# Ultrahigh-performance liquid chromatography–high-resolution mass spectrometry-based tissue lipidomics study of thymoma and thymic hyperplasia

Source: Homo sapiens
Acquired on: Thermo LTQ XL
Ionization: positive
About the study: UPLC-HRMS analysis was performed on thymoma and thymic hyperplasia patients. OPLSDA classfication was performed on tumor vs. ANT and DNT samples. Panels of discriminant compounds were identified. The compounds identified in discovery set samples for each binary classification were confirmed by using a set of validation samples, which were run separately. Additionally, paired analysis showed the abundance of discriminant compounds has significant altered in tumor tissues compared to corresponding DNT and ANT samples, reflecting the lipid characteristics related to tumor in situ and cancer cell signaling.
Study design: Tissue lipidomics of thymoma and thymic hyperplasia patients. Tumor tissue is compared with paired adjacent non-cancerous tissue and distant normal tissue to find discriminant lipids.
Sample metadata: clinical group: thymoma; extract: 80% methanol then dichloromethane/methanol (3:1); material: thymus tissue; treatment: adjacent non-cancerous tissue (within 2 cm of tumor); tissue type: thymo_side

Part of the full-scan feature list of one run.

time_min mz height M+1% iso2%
16.69 956.861 9.2e3 79 -
16.69 847.815 7.7e3 - -
16.69 211.691 7.0e3 - -
16.69 916.791 7.0e3 - -
16.69 752.713 5.6e3 - -
16.69 211.942 3.9e3 - -
16.70 873.733 6.2e4 38 -
16.70 893.696 3.0e4 86 17
16.70 919.710 2.0e4 73 33
16.70 873.906 1.9e4 - -
16.70 224.699 1.7e4 - -
16.70 198.696 1.6e4 - -
16.70 901.760 1.6e4 - -
16.70 198.687 1.5e4 - -
16.70 872.533 1.1e4 212 -
16.70 873.622 1.1e4 - -
16.70 899.654 1.1e4 - -
16.70 429.258 1.1e4 - -
16.70 910.782 7.6e3 88 -
16.70 873.059 7.3e3 - -
16.70 524.455 6.3e3 - -
16.70 873.121 6.2e3 155 -
16.70 312.016 5.9e3 - -
16.70 315.375 5.7e3 - -
16.70 186.148 4.9e3 - -
16.70 198.676 3.1e3 - -
16.72 103.092 5.3e4 - -
16.72 196.804 3.0e4 - -
16.72 218.195 2.9e4 19 -
16.72 198.694 1.6e4 - -
16.72 218.446 1.5e4 - -
16.72 855.742 1.3e4 78 74
16.72 873.642 1.2e4 - -
16.72 913.790 1.1e4 - -
16.72 924.772 1.0e4 - -
16.72 224.950 1.0e4 - -
16.72 873.071 9.8e3 - -
16.72 225.202 9.4e3 - -
16.72 618.127 8.8e3 - -
16.72 872.521 8.7e3 97 -
16.72 900.921 8.0e3 - -
16.72 218.320 8.0e3 - -
16.72 939.810 7.8e3 - -
16.72 982.878 7.5e3 - -
16.72 221.411 7.1e3 - -
16.72 875.244 6.0e3 - -
16.72 596.595 5.2e3 - -
16.72 190.782 4.6e3 - -
16.73 903.737 4.8e4 57 -
16.73 898.876 2.2e4 61 48
16.73 873.678 2.1e4 - -
16.73 273.493 2.0e4 - -
16.73 898.906 1.3e4 37 -
16.73 898.867 1.3e4 - -
16.73 872.507 8.3e3 154 -
16.73 826.695 7.7e3 - -
16.73 599.424 6.7e3 - -
16.73 1142.266 6.1e3 - -
16.73 359.370 5.0e3 - -
16.73 804.776 5.0e3 - -
16.73 158.117 4.5e3 - -
16.75 872.716 5.2e4 - -
16.75 102.757 4.3e4 - -
16.75 900.849 2.6e4 42 -
16.75 100.313 2.4e4 - -
16.75 198.685 1.8e4 - -
16.75 900.740 1.4e4 50 -
16.75 872.925 1.4e4 75 -
16.75 926.864 1.1e4 - -
16.75 930.842 8.6e3 - -
16.75 198.681 7.2e3 - -
16.75 927.776 6.6e3 - -
16.75 936.796 6.4e3 - -
16.75 942.810 5.2e3 - -
16.75 916.813 4.4e3 - -
16.76 898.685 1.1e4 - -
16.76 144.065 8.0e3 - -
16.76 460.267 6.2e3 - -
16.78 901.838 7.5e3 - -
16.78 766.689 4.3e3 - -
16.79 196.807 1.3e4 - -
16.79 113.070 5.6e3 - -
16.79 186.043 4.3e3 - -
16.81 924.835 7.4e3 81 -
16.81 218.138 6.8e3 - -
16.81 141.113 5.8e3 - -
16.81 388.340 4.7e3 - -
16.81 244.190 3.6e3 - -
16.82 105.648 2.2e4 - -
16.82 813.692 5.9e3 - -
16.82 158.963 3.8e3 - -
16.84 945.727 8.3e3 53 -
16.84 105.759 8.3e3 - -
16.84 116.106 7.4e3 - -
16.84 865.722 7.1e3 - -
16.84 464.371 5.0e3 - -
16.84 172.133 4.9e3 - -
16.84 187.126 4.9e3 - -
16.84 133.105 3.8e3 - -
16.84 1004.859 3.3e3 - -
